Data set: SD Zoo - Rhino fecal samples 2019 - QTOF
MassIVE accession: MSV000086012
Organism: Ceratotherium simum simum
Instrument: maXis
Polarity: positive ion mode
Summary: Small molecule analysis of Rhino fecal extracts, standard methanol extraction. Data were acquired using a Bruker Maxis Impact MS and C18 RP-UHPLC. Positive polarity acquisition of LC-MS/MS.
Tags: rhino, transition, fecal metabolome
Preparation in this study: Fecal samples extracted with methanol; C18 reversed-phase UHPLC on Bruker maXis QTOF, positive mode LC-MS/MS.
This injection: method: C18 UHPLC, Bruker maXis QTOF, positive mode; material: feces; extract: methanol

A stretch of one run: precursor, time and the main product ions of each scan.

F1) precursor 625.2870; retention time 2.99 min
strong (>30%): 622.0292
medium (5-30%): 540.0070 623.0321
weak (<5%): 477.9901 558.0168

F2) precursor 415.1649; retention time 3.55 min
strong (>30%): 227.0596 245.0699 263.0807
medium (5-30%): 209.0494 228.0623 246.0748 264.0828 415.1654
weak (<5%): 189.0403 191.0368 210.0488 281.0933

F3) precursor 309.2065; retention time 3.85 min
strong (>30%): 108.0446 156.0115 156.0768
medium (5-30%): 92.0503 154.0601 155.0684 173.0580 218.0232 245.1032
weak (<5%): 141.0528 157.0779

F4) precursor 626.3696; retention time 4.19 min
strong (>30%): 623.0311
medium (5-30%): 468.2552 541.0035 593.3350 624.0349
weak (<5%): 344.1703 622.0267

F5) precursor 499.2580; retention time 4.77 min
strong (>30%): 269.1075 287.1164 305.1273
medium (5-30%): 251.0950 288.1191 306.1307 323.1369 499.2571
weak (<5%): 267.1228

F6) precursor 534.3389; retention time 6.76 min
strong (>30%): 534.3370
medium (5-30%): 123.0404 123.0782 133.0862 197.0770
weak (<5%): 119.0854 137.0562 144.0781 169.0865 177.0908 177.1110 181.0816 193.0833 195.1000 221.0807 235.1309 237.1116 251.1273 255.1174 271.1180 281.1351 325.1640 329.1516 403.2043 531.3077 532.3391

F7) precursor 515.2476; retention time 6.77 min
strong (>30%): 512.3252 512.8254 513.3246
medium (5-30%): 99.0463 123.0437 137.0583 181.0870 197.0792 209.0795 223.0921 237.1083 255.1228 311.1430
weak (<5%): 123.0803 133.0893 193.0831 196.1084 251.1306 295.1467

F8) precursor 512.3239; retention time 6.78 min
strong (>30%): 512.3251
medium (5-30%): 123.0413 165.0523 325.1589
weak (<5%): 89.0598 133.0865 145.0173 145.0972 163.0739 171.0354 177.1110 179.0655 181.0826 193.0841 195.1005 197.0793 209.0787 211.0882 223.0939 235.0963 235.1320 237.1097 253.1420 293.1404 309.1362 312.2924 509.3169 509.8234

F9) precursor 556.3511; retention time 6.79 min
strong (>30%): 553.2803 556.3506
medium (5-30%): 123.0428 133.0856 181.0836 197.0790 523.2715 524.2758 554.2830
weak (<5%): 137.0567 137.0941 144.0766 175.0296 177.0892 195.1007 209.0805 237.1099 251.1247 253.1008 267.1202 269.1382 277.1409 311.1459 325.1654 449.2306 451.2095 465.2238 495.2742

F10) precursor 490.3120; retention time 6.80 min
strong (>30%): 490.3124
medium (5-30%): 89.0591 197.0789 209.0759
weak (<5%): 85.1025 97.0645 109.0644 121.0617 123.0436 131.0843 133.0869 137.0556 165.0541 177.1151 179.0710 193.0840 272.1310 353.2017 403.2109 423.2084 487.3055 487.8048

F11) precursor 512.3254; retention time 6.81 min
strong (>30%): 512.3265
medium (5-30%): 181.0831 209.0784
weak (<5%): 89.0621 111.0434 113.0603 121.0637 123.0433 133.0871 137.0540 189.0458 193.0850 195.1019 197.0766 213.1655 225.0748 237.1094 249.1089 251.1238 265.1101 267.1184 269.1326 279.1224 293.1344 309.1370 311.1464 509.3147

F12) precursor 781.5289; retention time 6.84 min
strong (>30%): 781.5291
weak (<5%): 123.0403 137.0600 169.0846 193.0839 195.0996 211.0933 237.1095 311.1470 350.1618 350.2062 385.1834 433.2071

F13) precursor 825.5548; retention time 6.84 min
strong (>30%): 825.5545
weak (<5%): 123.0408 139.0081 179.0644 183.0670 231.0539 237.1095 291.1550 307.1205 369.1789 385.1813 411.1942 413.1799 439.2444 467.1878

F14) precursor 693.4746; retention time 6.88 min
strong (>30%): 693.4763
medium (5-30%): 123.0425 137.0579 691.4102
weak (<5%): 109.1023 123.0808 151.0360 180.0729 181.0829 183.0627 193.0826 195.1017 197.0793 209.0790 211.0885 220.1121 223.0957 237.1124 255.1208 267.1233 295.1137 329.1614 337.1965 381.1928 391.2107 393.1556 403.1887 691.7484

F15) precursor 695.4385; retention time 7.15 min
strong (>30%): 695.4379
medium (5-30%): 102.0685 123.0411 133.0836 137.0584 181.0850 197.0749 237.1123 693.4725
weak (<5%): 144.0769 177.1112 183.0607 191.0682 193.0826 195.0993 207.0950 209.0789 255.1214 329.1610 337.1571 351.1451 365.1954 373.2248 397.1797 401.1694 629.4008 651.4210 692.3775

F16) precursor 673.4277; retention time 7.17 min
strong (>30%): 673.4234
medium (5-30%): 133.0857 195.1019 197.0764 255.1227
weak (<5%): 123.0406 137.0574 139.0734 165.0498 179.0684 181.0848 188.0986 209.0807 213.0755 237.1096 251.1267 253.1061 253.1450 269.1393 283.1174 293.1366 295.1575 311.1537 311.2218 329.1574 337.1650 349.1660 353.1678

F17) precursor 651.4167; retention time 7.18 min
strong (>30%): 651.4108
medium (5-30%): 123.0413 223.0965 648.0567 649.4517
weak (<5%): 89.0589 121.0615 133.0862 177.1118 188.1025 193.0837 195.0985 197.0766 209.0789 251.1219 253.1118 269.1367 293.1406 311.1458 321.2036 325.1625 327.1755 329.1582 335.1798 345.1485 648.3895 648.4343 649.3436

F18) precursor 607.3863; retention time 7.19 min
strong (>30%): 607.3853
medium (5-30%): 123.0438 133.0852 604.3785 605.4209
weak (<5%): 89.0586 137.0592 163.0767 163.1118 177.0898 179.0701 195.1008 197.0808 205.0368 207.0968 209.0837 211.0960 223.0927 235.1316 237.1065 251.0804 255.1193 309.1311 311.1457 321.2372 323.2414 333.1786 605.3716

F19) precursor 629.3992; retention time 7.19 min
strong (>30%): 629.4001
medium (5-30%): 123.0418 137.0586 177.1138 181.0848 195.0986 197.0807 209.0764 327.1477 329.1567
weak (<5%): 99.0432 121.0639 133.0841 166.0905 179.0699 193.0816 205.0826 237.1124 252.1252 253.1445 265.0987 269.1347 295.1538 323.1419 325.1597 333.1731 355.1382 385.1902

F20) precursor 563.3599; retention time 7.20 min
strong (>30%): 563.3587
medium (5-30%): 89.0586 123.0405 267.1231 561.3954
weak (<5%): 99.0446 123.0797 124.0822 133.0876 177.1129 178.0937 179.0687 191.0667 197.0837 209.0789 211.1010 217.0432 221.1183 237.1086 263.0932 271.1135 277.1369 291.1546 293.1289 309.1324 321.2433 559.6787 560.3484

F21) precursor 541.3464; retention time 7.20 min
strong (>30%): 541.3448
medium (5-30%): 89.0623 123.0397 181.0818 193.0820 209.0783 235.1313 251.0856
weak (<5%): 137.0575 144.0774 183.0630 195.0993 205.0835 207.0493 207.0999 210.0797 223.0926 225.0713 237.1090 239.1227 251.1245 253.1063 283.1117 295.1573 323.1541 325.1608 353.1839 369.1941

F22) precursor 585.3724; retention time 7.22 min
strong (>30%): 585.3718
medium (5-30%): 123.0414 137.0584 181.0832 209.0771 237.1120 255.1173
weak (<5%): 89.0613 123.0801 133.0871 165.0511 179.0660 183.0640 193.0849 195.0996 197.0822 211.0937 213.1060 251.1219 267.1257 279.1216 311.1400 313.1698 327.1466 328.1616 329.1536 333.1962 583.3372

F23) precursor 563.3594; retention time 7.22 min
strong (>30%): 563.3580
medium (5-30%): 267.1207 561.3931
weak (<5%): 89.0592 123.0429 137.0603 163.0729 165.0909 177.0901 181.0849 193.0827 197.0768 197.1098 207.1008 209.0754 211.0937 223.0936 255.1230 265.1443 319.1605 321.2445 329.1595 343.2246 503.3786 523.2723 561.2989

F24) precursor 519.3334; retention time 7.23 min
strong (>30%): 519.3306
medium (5-30%): 89.0590 123.0422 181.0859 195.1002 255.1171 311.1461 517.3718
weak (<5%): 123.0780 133.0880 137.0590 165.0913 177.0918 177.1135 179.0676 183.0598 193.0815 197.0784 209.0813 223.0959 237.1061 275.1451 291.1196 313.1684 321.2359 459.3453 505.3276 517.2910

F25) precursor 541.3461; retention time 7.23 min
strong (>30%): 541.3456
medium (5-30%): 123.0436 123.0803 137.0583 181.0843 195.0995 235.1286 237.1115
weak (<5%): 89.0595 99.0447 101.0569 119.0843 133.0862 137.0924 209.0798 221.1474 223.0952 253.1051 253.1404 265.1400 279.1182 293.1349 295.1541 297.1248 309.1249 349.1588 539.2288 539.3242

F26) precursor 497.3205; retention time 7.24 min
strong (>30%): 497.3186
medium (5-30%): 89.0599 99.0446 123.0435 123.0802 133.0864 137.0595 155.0118 163.0719 165.0561 177.0885 181.0822 183.0650 193.0815 195.0975 209.0804 211.0966 237.1111 253.1400 267.1194 279.1590 293.1391 295.1558 309.1684 355.2190 494.3112 495.3135 495.3472

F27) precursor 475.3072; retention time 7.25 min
strong (>30%): 473.3417 475.3061
medium (5-30%): 123.0420 123.0801 137.0580 205.0421 211.0897 239.0935 255.1188 267.1274 472.3020
weak (<5%): 179.0687 283.1152 385.1913

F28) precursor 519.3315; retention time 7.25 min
strong (>30%): 519.3339
medium (5-30%): 137.0586 181.0853 223.0898 517.3743
weak (<5%): 113.0622 121.1034 123.0399 124.0517 124.0833 133.0838 137.0976 188.0996 195.1027 197.0792 209.0793 237.1125 239.0858 255.1195 295.1099 347.2293 387.1996 401.2834 516.3363

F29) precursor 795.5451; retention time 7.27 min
strong (>30%): 795.5412
weak (<5%): 109.0645 109.1000 123.0405 165.0500 179.1070 181.0843 193.0894 197.0793 207.1000 221.1143 223.0949 225.0717 271.1165 279.1207 285.1259 321.2394 329.1560 343.2167 351.1862 369.1955 395.2065 397.1867 403.2000 412.2056 423.2696 467.1897 793.4720

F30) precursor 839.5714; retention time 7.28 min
strong (>30%): 839.5707
weak (<5%): 121.0647 123.0409 137.0593 163.0797 181.0831 193.0817 197.0789 209.0779 223.0991 237.1142 253.1035 255.1205 343.2207 349.1996 367.1713 371.1671 397.1802 401.1779 415.1945 427.2243 439.2338 451.2354 459.2382 463.2742 471.2919 475.1965 837.4844
